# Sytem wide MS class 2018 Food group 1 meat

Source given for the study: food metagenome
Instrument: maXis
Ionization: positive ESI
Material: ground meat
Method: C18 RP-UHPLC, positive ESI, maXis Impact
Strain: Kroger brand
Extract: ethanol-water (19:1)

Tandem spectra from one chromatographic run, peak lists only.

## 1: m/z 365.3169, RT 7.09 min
(305.2943 999)
(306.2982 258)
(319.3119 86)
(347.3058 519)
(348.3069 113)
(365.3164 959)

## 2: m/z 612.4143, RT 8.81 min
(351.2270 48)
(612.4146 999)

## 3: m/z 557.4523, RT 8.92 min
(223.0631 134)
(225.0411 110)
(285.0119 130)
(299.0622 156)
(301.2112 999)
(302.2145 142)
(355.0714 187)
(357.0630 74)

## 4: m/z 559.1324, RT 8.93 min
(128.9507 55)
(243.6543 57)
(301.2144 273)
(559.1294 999)

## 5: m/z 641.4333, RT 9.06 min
(641.4355 999)

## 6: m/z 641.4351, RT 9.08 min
(641.3477 43)
(641.4354 999)

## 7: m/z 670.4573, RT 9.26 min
(216.9254 36)
(670.4577 999)

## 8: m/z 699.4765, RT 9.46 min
(329.2464 70)
(699.4789 999)

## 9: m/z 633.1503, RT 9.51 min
(329.2440 160)
(633.1514 999)

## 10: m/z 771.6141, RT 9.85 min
(146.9800 175)
(184.0724 999)
(185.0779 45)
(585.5165 48)
(708.5082 54)
(709.5077 163)
(710.5156 55)
(768.5831 212)
(769.6011 53)
(771.6091 57)

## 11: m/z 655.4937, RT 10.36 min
(158.9636 38)
(216.9194 65)
(226.9484 74)
(319.2223 73)
(375.2437 41)
(653.4677 101)
(655.4901 999)

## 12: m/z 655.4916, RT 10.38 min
(184.8884 61)
(216.9209 56)
(226.9509 44)
(295.8983 36)
(319.2252 56)
(337.2722 47)
(653.4744 186)
(655.4911 999)

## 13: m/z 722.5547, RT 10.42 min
(184.0755 118)
(216.9209 78)
(226.9553 53)
(252.8770 61)
(655.4924 135)
(722.5578 999)

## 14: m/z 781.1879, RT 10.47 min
(184.0721 39)
(216.9191 41)
(781.1880 999)

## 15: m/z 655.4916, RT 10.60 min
(158.9623 17)
(216.9236 27)
(226.9500 22)
(319.2245 74)
(321.2402 33)
(653.4717 29)
(655.4910 999)

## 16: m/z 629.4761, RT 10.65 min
(158.9632 78)
(200.9503 45)
(216.9232 41)
(226.9510 71)
(291.1925 64)
(629.4745 999)

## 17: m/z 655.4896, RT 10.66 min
(158.9628 45)
(184.8882 42)
(216.9230 31)
(226.9489 56)
(317.8778 33)
(319.2246 137)
(375.2527 37)
(653.4688 45)
(655.4910 999)

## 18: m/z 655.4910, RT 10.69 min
(158.9623 103)
(216.9234 72)
(226.9506 132)
(317.8745 40)
(319.2209 116)
(320.2291 52)
(375.2506 41)
(655.4927 999)

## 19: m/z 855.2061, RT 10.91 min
(158.9655 39)
(216.9254 48)
(226.9494 98)
(559.4247 53)
(853.5881 38)
(855.2073 999)

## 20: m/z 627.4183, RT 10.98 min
(90.9755 195)
(158.9628 298)
(226.9464 245)
(375.2485 280)
(559.4378 999)
(560.4423 410)
(585.5410 236)
(624.0369 358)

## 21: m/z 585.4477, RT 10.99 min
(582.3715 52)
(585.4484 999)

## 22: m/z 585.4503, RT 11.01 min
(359.2628 27)
(585.4487 999)

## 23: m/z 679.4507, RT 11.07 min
(90.9791 47)
(216.9263 55)
(295.8962 40)
(611.4645 999)
(612.4678 459)
(613.4730 102)
(677.1351 61)
(677.4880 43)

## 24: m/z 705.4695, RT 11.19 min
(121.9653 364)
(124.0858 517)
(144.9809 435)
(158.9630 626)
(216.9218 449)
(226.9510 891)
(622.0284 999)
(637.4800 805)
(638.4854 361)
(705.4677 741)

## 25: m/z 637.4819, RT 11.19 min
(200.9517 52)
(216.9225 39)
(226.9520 40)
(634.5010 80)
(635.4054 40)
(635.5150 70)
(637.4807 999)

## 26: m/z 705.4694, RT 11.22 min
(200.9506 44)
(216.9212 47)
(226.9507 44)
(317.8755 51)
(637.4808 999)
(638.4835 345)
(639.4883 90)
(646.3768 176)
(647.3765 42)

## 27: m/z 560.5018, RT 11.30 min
(90.9763 23)
(158.9626 17)
(560.5020 999)

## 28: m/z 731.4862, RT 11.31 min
(560.5029 154)
(561.5045 83)
(663.4964 999)
(664.4991 519)
(665.4991 97)

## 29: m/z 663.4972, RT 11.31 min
(226.9504 60)
(599.4592 61)
(660.5238 340)
(661.5350 254)
(663.4977 999)

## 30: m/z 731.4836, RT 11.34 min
(90.9748 54)
(337.2763 49)
(560.4998 737)
(561.5047 297)
(562.4957 56)
(663.4966 999)
(664.5016 514)
(665.4988 79)
(666.5087 52)

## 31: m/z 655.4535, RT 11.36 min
(587.4657 999)
(588.4697 523)
(589.4683 61)

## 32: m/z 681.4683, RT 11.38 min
(613.4807 999)
(614.4843 424)
(615.4877 101)

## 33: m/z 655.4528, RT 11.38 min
(587.4670 999)
(588.4699 459)
(589.4738 51)

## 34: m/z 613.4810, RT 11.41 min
(613.4818 999)

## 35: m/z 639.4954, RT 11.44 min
(639.3967 12)
(639.4977 999)

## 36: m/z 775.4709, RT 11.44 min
(639.4951 999)
(640.5001 528)
(641.5035 111)

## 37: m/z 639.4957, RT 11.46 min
(283.2635 8)
(639.4954 999)

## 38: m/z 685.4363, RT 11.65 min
(226.9502 6)
(685.4359 999)

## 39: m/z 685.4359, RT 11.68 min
(685.4365 999)

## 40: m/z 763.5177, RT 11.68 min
(101.0708 999)
(102.0727 67)
(226.9465 107)
(627.4965 192)
(628.5040 83)
(639.5005 155)
(691.5258 88)
(692.5233 416)
(693.5394 145)
(707.4895 76)

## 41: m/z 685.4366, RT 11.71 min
(685.4363 999)

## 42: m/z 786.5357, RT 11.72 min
(123.0909 166)
(124.0862 999)
(125.0820 302)

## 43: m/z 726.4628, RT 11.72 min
(685.4365 999)
(686.4396 493)
(687.4426 103)

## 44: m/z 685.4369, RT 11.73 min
(685.4367 999)

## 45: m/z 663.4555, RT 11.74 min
(439.2049 241)
(440.2066 100)
(495.2668 999)
(496.2730 344)
(497.2723 82)
(551.3297 756)
(552.3303 219)
(607.3915 427)
(608.3956 191)
(663.4547 181)

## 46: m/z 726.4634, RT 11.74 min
(685.4365 999)
(686.4399 509)
(687.4443 103)

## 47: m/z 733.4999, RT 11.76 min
(158.9665 61)
(226.9509 65)
(665.5141 999)
(666.5172 332)
(667.5204 118)

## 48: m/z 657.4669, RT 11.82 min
(90.9760 109)
(589.4796 999)
(590.4825 393)
(591.4910 88)

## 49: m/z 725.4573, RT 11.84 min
(589.4812 656)
(590.4799 365)
(591.4809 47)
(685.4351 999)
(686.4389 426)
(687.4271 51)

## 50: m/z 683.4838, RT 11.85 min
(615.4958 999)
(616.4996 464)
(617.5012 92)

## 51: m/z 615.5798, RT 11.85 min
(613.5533 11)
(615.5795 999)

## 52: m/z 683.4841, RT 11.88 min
(615.4961 999)
(616.5002 443)
(617.5020 72)

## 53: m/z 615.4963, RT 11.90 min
(613.3663 10)
(615.4958 999)

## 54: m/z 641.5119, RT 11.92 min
(311.2991 44)
(641.5103 999)

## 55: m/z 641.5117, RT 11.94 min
(283.2625 12)
(641.5114 999)

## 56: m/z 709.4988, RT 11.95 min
(641.5116 999)
(642.5146 446)
(643.5244 125)

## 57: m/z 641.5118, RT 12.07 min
(137.0572 11)
(303.2351 14)
(305.2464 13)
(337.2730 54)
(339.2876 36)
(359.2581 37)
(361.2717 14)
(641.5119 999)

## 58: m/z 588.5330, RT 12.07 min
(587.5491 211)
(588.5347 999)

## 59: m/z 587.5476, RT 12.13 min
(237.9801 55)
(587.5501 999)

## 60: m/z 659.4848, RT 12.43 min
(591.4963 999)
(592.4986 433)
(593.5052 115)
(657.4346 50)

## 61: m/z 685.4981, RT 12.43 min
(617.5125 999)
(618.5142 460)
(619.5197 113)

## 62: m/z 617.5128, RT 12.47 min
(455.9914 60)
(477.9878 64)
(540.0093 104)
(558.0219 79)
(615.5775 205)
(617.5104 999)

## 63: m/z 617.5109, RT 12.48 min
(181.0825 34)
(331.9543 34)
(475.9951 43)
(477.9959 38)
(540.0076 95)
(615.5729 73)
(617.5114 999)

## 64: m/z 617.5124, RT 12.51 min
(477.9882 22)
(540.0069 40)
(558.0143 28)
(615.5731 40)
(617.5118 999)

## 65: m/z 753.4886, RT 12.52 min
(90.9791 52)
(617.5095 999)
(618.5123 419)
(619.5221 101)

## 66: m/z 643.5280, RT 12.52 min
(640.4527 41)
(641.3341 51)
(643.5291 999)

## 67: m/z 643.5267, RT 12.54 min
(641.3281 27)
(643.5266 999)

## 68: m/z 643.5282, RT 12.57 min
(643.5292 999)

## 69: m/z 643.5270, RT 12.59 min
(641.3298 32)
(643.5278 999)

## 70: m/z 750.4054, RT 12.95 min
(616.5686 62)
(709.3813 999)
(710.3839 495)
(711.3822 461)
(712.3835 153)

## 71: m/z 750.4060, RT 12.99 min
(616.5663 130)
(617.5623 61)
(709.3828 999)
(710.3826 573)
(711.3799 458)
(712.3835 148)

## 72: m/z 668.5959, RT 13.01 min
(158.9619 28)
(226.9502 41)
(311.2963 24)
(668.5955 999)

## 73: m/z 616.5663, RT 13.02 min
(614.3414 25)
(616.5649 999)

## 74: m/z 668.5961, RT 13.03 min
(158.9634 37)
(226.9476 32)
(311.3055 16)
(666.6434 12)
(668.5958 999)

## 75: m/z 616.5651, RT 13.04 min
(540.0148 29)
(613.3460 30)
(616.5646 999)
